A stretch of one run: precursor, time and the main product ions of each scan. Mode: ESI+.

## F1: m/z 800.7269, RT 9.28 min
# ABUNDANT (> 30 %)
665.596	701.600
# LESS ABUNDANT (5–30 %)
384.324	401.355	683.604	683.624	701.626	729.549	747.557	765.575	782.552	783.631
# LOW ABUNDANCE (≤ 5 %)
100.112	123.116	184.076	203.179	395.187	423.362	440.366	455.321	481.354	481.397	517.327	517.375	519.357	519.397	666.603	701.573	702.618	741.446	741.557	747.520	765.627	782.588	783.519	800.739

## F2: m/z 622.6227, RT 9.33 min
# ABUNDANT (> 30 %)
311.315	312.318	313.321
# LESS ABUNDANT (5–30 %)
275.274	276.279	277.277	284.301	285.301	286.302	293.286	294.286	295.289	296.295	310.314
# LOW ABUNDANCE (≤ 5 %)
81.071	83.087	84.089	85.101	95.086	97.102	98.105	100.076	109.102	110.106	111.081	111.117	112.121	121.100	125.096	128.108	135.117	136.120	149.136	185.172	276.265	622.618

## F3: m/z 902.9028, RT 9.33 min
# ABUNDANT (> 30 %)
284.295	310.311	593.592
# LESS ABUNDANT (5–30 %)
275.276	293.285	332.292	619.610
# LOW ABUNDANCE (≤ 5 %)
135.116	198.191	593.535

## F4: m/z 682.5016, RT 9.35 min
# ABUNDANT (> 30 %)
646.631
# LESS ABUNDANT (5–30 %)
284.295	310.308	364.357	365.363	381.384	382.387	664.639
# LOW ABUNDANCE (≤ 5 %)
100.112	117.139	133.065	163.075	275.273	293.286	365.346	373.191	645.629

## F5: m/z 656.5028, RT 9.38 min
# ABUNDANT (> 30 %)
133.064	284.297	621.508	638.531
# LESS ABUNDANT (5–30 %)
93.071	97.069	97.103	107.046	107.083	109.107	147.082	151.111	153.129	163.075	175.109	273.183	291.196	294.293	313.282	373.182	467.352	467.378	603.444	621.427	621.458	621.543	638.479	639.493
# LOW ABUNDANCE (≤ 5 %)
105.070	145.059	155.110	181.082	181.092	310.289	313.260	603.515

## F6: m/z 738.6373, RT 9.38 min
# ABUNDANT (> 30 %)
377.322	395.334
# LESS ABUNDANT (5–30 %)
269.187	310.313	311.241	411.397	429.336	429.368	685.581	703.595
# LOW ABUNDANCE (≤ 5 %)
69.071	81.071	109.103	135.118	161.138	251.182	253.194	271.193	284.292	293.228	312.327	375.315	376.151	411.351	411.372	427.357	428.364	429.231	429.392	685.561	703.502	703.531	720.533	720.594	721.528	721.577

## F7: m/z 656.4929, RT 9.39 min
# ABUNDANT (> 30 %)
284.296	373.193	603.453	621.451	638.477
# LESS ABUNDANT (5–30 %)
57.072	81.074	109.101	121.100	133.063	145.062	147.081	163.074	167.110	181.088	187.151	193.124	223.138	280.264	507.393	507.428	639.476
# LOW ABUNDANCE (≤ 5 %)
107.048

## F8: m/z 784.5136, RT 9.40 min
# ABUNDANT (> 30 %)
310.310	456.394	457.192	749.557	784.508
# LESS ABUNDANT (5–30 %)
95.084	135.119	145.065	163.079	189.087	233.154	293.292	307.145	310.290	325.144	339.158	423.378	427.360	455.397	455.414	457.405	457.427	483.396	587.471	692.544	731.504	766.498	766.594
# LOW ABUNDANCE (≤ 5 %)
142.121	147.082	159.081	163.150	291.161	456.419

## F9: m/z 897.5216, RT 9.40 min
# ABUNDANT (> 30 %)
862.474	862.504	897.520
# LESS ABUNDANT (5–30 %)
109.101	225.151	370.139	475.343	493.347	681.451	826.435	826.457	844.448	844.494	862.622	863.499
# LOW ABUNDANCE (≤ 5 %)
181.124	207.138	263.167	310.315	331.236	338.122	352.142	357.252	457.334	465.308	475.368	476.224	607.460	663.489	699.498	717.525	800.515	808.459	862.575	879.582	879.620

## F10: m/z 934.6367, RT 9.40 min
# ABUNDANT (> 30 %)
749.425	934.643
# LESS ABUNDANT (5–30 %)
415.176	471.237	527.294	563.228	581.236	583.362	619.291	637.296	675.348	693.365	731.417	805.487
# LOW ABUNDANCE (≤ 5 %)
219.173	253.192	261.183	316.318	416.164	582.275	607.414	639.415	675.380	693.325	693.401	731.491	749.477	787.464	787.492	843.539	843.591	861.569	899.612	899.644	917.601	917.640

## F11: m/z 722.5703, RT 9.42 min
# ABUNDANT (> 30 %)
413.340
# LESS ABUNDANT (5–30 %)
310.308	381.381	382.387	395.329	413.265	413.293	646.604	646.636	669.611
# LOW ABUNDANCE (≤ 5 %)
83.057	86.100	100.115	109.098	125.134	189.164	219.138	271.207	289.206	301.141	317.185	364.355	365.346	365.366	393.356	395.400	412.350	412.380	421.363	552.428	705.648

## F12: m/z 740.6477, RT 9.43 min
# ABUNDANT (> 30 %)
413.341	645.628	681.648
# LESS ABUNDANT (5–30 %)
109.101	123.120	163.152	191.187	275.272	293.285	310.309	332.281	381.378	385.338	395.331	411.354	431.368	435.322	645.681	663.618	681.697	704.606	705.449	705.555	722.585	722.616	723.502
# LOW ABUNDANCE (≤ 5 %)
81.073	121.099	378.324	383.260	421.359	431.324	431.346	645.661	687.489	687.559

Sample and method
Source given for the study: unidentified soil organisms
Acquired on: TripleTOF 5600
Material: soil
Method: positive mode, TripleTOF 5600
Data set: Nitrogen deposition soil samples
Tags: untargeted soil metabolomics
